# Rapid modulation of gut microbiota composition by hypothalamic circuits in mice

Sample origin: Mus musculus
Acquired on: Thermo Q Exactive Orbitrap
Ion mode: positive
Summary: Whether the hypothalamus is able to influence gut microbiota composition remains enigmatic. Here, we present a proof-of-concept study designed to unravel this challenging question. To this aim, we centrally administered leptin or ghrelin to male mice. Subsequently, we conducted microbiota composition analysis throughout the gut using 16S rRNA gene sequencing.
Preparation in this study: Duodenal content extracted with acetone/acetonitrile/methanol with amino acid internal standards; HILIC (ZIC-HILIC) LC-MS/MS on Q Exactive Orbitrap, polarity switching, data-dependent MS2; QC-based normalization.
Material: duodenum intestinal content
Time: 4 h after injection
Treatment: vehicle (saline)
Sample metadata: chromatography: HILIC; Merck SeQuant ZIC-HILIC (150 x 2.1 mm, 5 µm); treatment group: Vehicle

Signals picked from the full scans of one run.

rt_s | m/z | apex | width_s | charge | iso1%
578 | 447.2230 | 3.4e5 | 13 | - | -
578 | 247.1284 | 3.1e5 | 19 | - | -
578 | 403.2179 | 2.9e5 | 13 | - | -
578 | 416.2497 | 2.8e5 | 19 | - | -
578 | 304.1860 | 2.8e5 | 29 | - | -
578 | 215.1387 | 2.4e5 | 19 | - | -
578 | 125.1065 | 2.4e5 | 19 | - | -
578 | 292.1319 | 2.4e5 | 16 | - | -
578 | 83.0806 | 2.3e5 | 117 | - | -
578 | 142.0862 | 2.1e5 | 13 | - | -
578 | 782.5681 | 1.9e5 | 22 | 1 | 57
578 | 80.0495 | 1.9e5 | 64 | - | -
578 | 447.2439 | 1.7e5 | 13 | - | -
578 | 286.1756 | 1.7e5 | 22 | - | -
578 | 430.2652 | 1.4e5 | 22 | - | -
578 | 330.2015 | 1.4e5 | 19 | - | -
578 | 83.0492 | 1.2e5 | 22 | - | -
578 | 226.1185 | 1.2e5 | 77 | - | -
578 | 201.1231 | 1.2e5 | 29 | - | -
578 | 143.0814 | 1.1e5 | 29 | - | -
578 | 383.2285 | 1.1e5 | 13 | - | -
578 | 502.4973 | 9.9e4 | 26 | - | -
578 | 84.0664 | 9.2e4 | 22 | - | -
578 | 97.0396 | 9.0e4 | 22 | - | -
578 | 423.2591 | 8.9e4 | 13 | - | -
578 | 613.3537 | 8.5e4 | 22 | - | -
578 | 198.0759 | 7.9e4 | 16 | - | -
578 | 517.2973 | 7.8e4 | 26 | - | -
578 | 155.1178 | 7.8e4 | 26 | - | -
578 | 185.0920 | 6.3e4 | 26 | - | -
581 | 233.1494 | 9.5e5 | 13 | - | -
581 | 345.2127 | 9.0e5 | 13 | - | -
581 | 359.2281 | 2.1e5 | 16 | - | -
581 | 460.2761 | 2.0e5 | 22 | - | -
581 | 488.2498 | 1.9e5 | 19 | - | -
581 | 431.2494 | 1.5e5 | 16 | - | -
581 | 405.2340 | 1.5e5 | 19 | - | -
581 | 294.1806 | 1.3e5 | 16 | - | -
581 | 81.0423 | 1.1e5 | 22 | - | -
581 | 401.2390 | 1.1e5 | 19 | - | -
581 | 139.0865 | 8.3e4 | 64 | - | -
581 | 110.0599 | 7.1e4 | 29 | - | -
581 | 306.2786 | 6.9e4 | 26 | - | -
581 | 69.0448 | 6.2e4 | 32 | - | -
581 | 111.0442 | 4.9e4 | 32 | - | -
581 | 181.0719 | 4.5e4 | 32 | - | -
584 | 246.1446 | 1.5e6 | 13 | - | -
584 | 316.1862 | 7.5e5 | 13 | - | -
584 | 168.0654 | 5.1e5 | 22 | - | -
584 | 376.1860 | 5.1e5 | 22 | - | -
584 | 184.0603 | 2.3e5 | 16 | - | -
584 | 130.1087 | 1.3e5 | 26 | - | -
584 | 186.1123 | 1.1e5 | 19 | - | -
584 | 415.2656 | 8.4e4 | 16 | - | -
584 | 68.0496 | 6.5e4 | 42 | - | -
584 | 180.1019 | 6.2e4 | 29 | - | -
584 | 134.0269 | 5.4e4 | 32 | - | -
584 | 152.0817 | 3.9e4 | 19 | - | -
587 | 184.0638 | 1.8e6 | 10 | - | -
587 | 279.1335 | 1.6e6 | 13 | - | -
587 | 148.0604 | 1.3e6 | 13 | - | -
587 | 221.0953 | 1.1e6 | 19 | - | -
587 | 212.1027 | 6.6e5 | 19 | - | -
587 | 272.1601 | 3.2e5 | 13 | - | -
587 | 139.0501 | 3.0e5 | 16 | - | -
587 | 334.1967 | 2.2e5 | 16 | - | -
587 | 281.1490 | 1.9e5 | 22 | - | -
587 | 126.0549 | 1.7e5 | 61 | - | -
587 | 187.1077 | 1.3e5 | 22 | - | -
587 | 402.2339 | 1.1e5 | 29 | - | -
587 | 472.2759 | 9.9e4 | 22 | - | -
587 | 125.0709 | 9.8e4 | 64 | - | -
587 | 70.0652 | 9.0e4 | 19 | - | -
587 | 173.0920 | 8.4e4 | 61 | - | -
591 | 295.1285 | 8.9e5 | 13 | - | -
591 | 294.1443 | 7.9e5 | 10 | - | -
591 | 88.0392 | 2.7e5 | 89 | - | -
591 | 462.2368 | 2.4e5 | 10 | - | -
591 | 343.1971 | 2.2e5 | 19 | - | -
591 | 531.3114 | 8.3e4 | 26 | - | -
591 | 132.0656 | 6.8e4 | 29 | - | -
591 | 171.0764 | 5.7e4 | 26 | - | -
591 | 124.0758 | 5.6e4 | 13 | - | -
594 | 191.1048 | 1.9e6 | 10 | - | -
594 | 100.0757 | 1.7e6 | 48 | - | -
594 | 144.9821 | 8.2e5 | 67 | - | -
594 | 290.1706 | 6.8e5 | 16 | - | -
594 | 146.9803 | 3.8e5 | 121 | - | -
594 | 332.1810 | 3.1e5 | 13 | - | -
597 | 331.1970 | 4.1e5 | 19 | - | -
597 | 324.1553 | 2.7e5 | 13 | - | -
597 | 403.2179 | 2.6e5 | 10 | - | -
597 | 329.3240 | 1.6e5 | 54 | - | -
600 | 132.0965 | 1.1e6 | 22 | - | -
600 | 118.1019 | 9.3e5 | 12 | - | -
600 | 118.0718 | 9.1e5 | 9 | - | -
600 | 138.1158 | 5.9e5 | 22 | - | -
600 | 182.9850 | 5.4e5 | 54 | - | -
600 | 132.0610 | 3.3e5 | 38 | - | -
600 | 192.1015 | 2.3e5 | 19 | - | -
